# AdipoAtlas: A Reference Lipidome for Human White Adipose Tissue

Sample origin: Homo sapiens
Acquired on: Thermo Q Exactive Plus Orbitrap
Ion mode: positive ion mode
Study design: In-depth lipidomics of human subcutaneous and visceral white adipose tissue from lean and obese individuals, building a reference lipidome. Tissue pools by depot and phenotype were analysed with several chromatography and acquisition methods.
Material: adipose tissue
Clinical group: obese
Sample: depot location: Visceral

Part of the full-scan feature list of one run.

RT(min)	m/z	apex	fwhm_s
5.82	393.309	4.5e5	5
5.83	371.327	2.7e6	5
5.83	421.260	5.2e5	5
5.84	445.790	5.4e5	6
5.84	158.081	4.2e5	27
5.85	194.054	4.8e5	6
5.85	196.052	4.2e5	6
5.86	530.325	2.9e5	7
5.87	176.023	2.1e6	10
5.87	214.095	3.9e5	9
5.87	202.180	3.8e5	7
5.88	742.483	4.8e5	41
5.88	526.294	4.3e5	7
5.88	701.815	2.1e5	6
5.89	183.062	2.4e6	15
5.90	150.105	1.3e6	6
5.90	152.102	1.2e6	6
5.90	524.275	3.3e5	7
5.91	317.259	2.6e5	5
5.92	672.453	4.0e5	5
5.92	528.309	3.2e5	7
5.92	151.108	2.8e5	5
5.92	270.624	2.0e5	6
5.93	162.969	9.2e5	21
5.93	199.189	8.7e5	22
5.94	214.095	4.4e5	15
5.95	224.128	1.2e6	4
5.95	763.995	7.9e5	27
5.95	504.308	4.6e5	9
5.96	452.278	8.1e5	47
5.97	184.145	5.9e5	155
5.97	733.984	1.9e5	17
5.98	480.309	2.6e6	9
5.98	199.999	2.4e6	12
5.98	445.289	1.2e6	5
5.98	763.493	1.1e6	29
5.98	163.098	5.3e5	3
5.98	153.114	4.6e5	3
5.98	151.098	3.7e5	3
5.98	500.277	3.0e5	10
5.99	244.700	1.4e6	2
5.99	365.278	1.1e6	6
5.99	753.614	7.5e5	6
5.99	240.232	3.2e5	5
5.99	285.026	2.0e5	6
5.99	210.134	2.0e5	6
6.00	381.252	4.0e5	5
6.00	262.060	3.9e5	7
6.00	486.347	3.3e5	8
6.00	263.044	1.9e6	7
6.00	203.032	4.0e5	8
6.00	509.335	3.7e5	9
6.00	209.040	2.6e5	7
6.01	182.103	1.9e6	6
6.02	474.291	7.7e5	24
6.03	478.293	1.5e6	8
6.03	214.084	4.6e5	8
6.03	216.094	3.1e5	27
6.05	183.062	2.1e6	3
6.06	479.297	4.3e5	8
6.06	800.023	2.5e5	13
6.06	777.509	5.0e5	10
6.06	474.793	4.5e5	18
6.06	533.719	2.7e5	6
6.06	515.341	2.4e5	16
6.07	454.293	1.7e6	6
6.07	785.506	7.1e5	9
6.07	153.114	2.9e5	5
6.07	496.806	2.0e5	5
6.08	487.299	1.2e6	6
6.08	223.097	3.8e5	19
6.08	529.682	3.0e5	9
6.09	183.062	2.2e6	4
6.09	799.522	2.6e5	16
6.10	302.197	2.4e5	4
6.11	496.304	2.8e5	6
6.12	342.176	3.4e5	4
6.12	151.098	2.6e5	6
6.12	476.276	2.6e5	7
6.12	489.777	2.0e5	4
6.13	198.989	1.4e6	3
6.13	209.040	5.0e5	4
6.13	239.978	4.5e5	3
6.13	153.064	3.9e5	4
6.13	218.937	3.8e5	2
6.13	165.001	3.1e5	3
6.13	199.949	3.0e5	4
6.13	206.028	2.6e5	2
6.13	240.016	2.3e5	3
6.14	222.005	2.0e6	4
6.14	247.004	1.4e6	4
6.14	164.921	9.8e5	3
6.14	198.951	7.6e5	3
6.14	245.079	7.4e5	17
6.14	281.952	6.9e5	3
6.14	365.278	6.1e5	4
6.14	173.079	4.9e5	10
6.14	189.074	4.9e5	6
6.14	304.965	4.8e5	2
6.14	174.014	4.5e5	3
6.14	299.183	4.4e5	4
6.14	285.949	4.1e5	2
6.14	258.963	3.5e5	2
6.14	200.947	3.3e5	3
6.14	386.968	2.9e5	2
6.14	724.422	2.7e5	2
6.15	362.957	2.3e6	4
6.15	271.973	1.9e6	3
6.15	244.954	1.8e6	4
6.15	202.969	1.3e6	3
6.15	228.984	1.3e6	3
6.15	468.972	8.7e5	6
6.15	367.952	7.4e5	6
6.15	550.975	6.9e5	2
6.15	246.951	5.9e5	4
6.15	363.955	5.7e5	3
6.15	326.957	5.6e5	3
6.15	552.961	5.6e5	2
6.15	189.970	5.4e5	3
6.15	299.009	4.1e5	3
6.15	246.924	4.1e5	2
6.15	185.959	2.9e5	3
6.15	215.126	2.7e5	3
6.15	243.938	2.5e5	2
6.16	186.991	2.4e6	4
6.16	186.999	1.9e6	4
6.16	329.007	1.8e6	3
6.16	444.961	1.3e6	4
6.16	809.961	1.0e6	6
6.16	768.960	1.0e6	3
6.16	435.979	1.0e6	4
6.16	364.953	1.0e6	4
6.16	353.976	9.3e5	4
6.16	408.960	8.7e5	4
6.16	517.983	8.3e5	5
6.16	686.956	6.3e5	3
6.16	681.989	5.9e5	3
6.16	392.990	5.5e5	6
6.16	575.017	3.2e5	2
6.16	756.002	2.5e5	2
6.17	448.979	1.2e6	16
6.17	530.982	1.0e6	3
6.17	1064.976	9.4e5	11
6.17	850.963	8.9e5	2
6.17	727.957	7.9e5	4
6.17	638.999	6.4e5	3
6.17	572.956	6.3e5	3
6.17	632.978	6.2e5	4
6.17	694.988	5.3e5	2
6.17	328.927	4.2e5	3
6.17	716.966	3.9e5	2
6.17	876.551	3.3e5	3
6.18	597.035	8.5e5	3
6.18	157.084	8.4e5	6
6.18	737.965	3.4e5	3
6.19	818.965	1.6e6	11
6.19	900.969	1.5e6	12
6.19	268.983	1.3e6	3
6.19	626.987	1.2e6	5
6.19	754.009	9.5e5	9
6.19	432.984	9.0e5	7
6.19	760.482	8.7e5	6
6.19	919.007	5.9e5	4
6.19	572.967	5.7e5	4
6.19	419.993	5.1e5	2
6.19	721.003	5.1e5	4
6.19	953.998	2.2e6	3
6.19	585.986	1.6e6	9
6.19	1036.001	1.6e6	9
6.19	755.000	1.5e6	9
6.19	667.989	1.4e6	7
6.19	654.959	1.1e6	9
6.19	913.999	9.9e5	5
6.19	189.002	8.1e5	11
6.19	411.010	7.2e5	15
6.19	599.986	7.0e5	11
6.19	672.006	6.6e5	5
6.19	768.448	6.0e5	6
6.19	1146.978	6.0e5	4
6.19	474.993	5.4e5	6
6.19	831.996	5.3e5	3
6.20	258.054	1.6e6	5
6.20	1034.362	1.4e6	5
6.20	885.526	1.2e6	4
6.20	1143.700	1.1e6	7
6.20	1077.505	1.0e6	6
6.20	365.017	6.1e5	11
6.20	171.099	4.6e5	6
6.20	228.022	4.5e5	3
6.21	590.994	2.5e6	14
6.21	237.075	2.3e6	16
6.21	600.019	1.6e6	6
6.21	672.997	1.6e6	13
6.21	911.008	1.3e6	7
6.21	837.003	1.2e6	11
6.21	238.068	1.1e6	6
6.21	283.014	9.4e5	9
6.21	838.572	8.2e5	4
6.21	1007.362	6.7e5	4
6.22	912.996	2.6e6	8
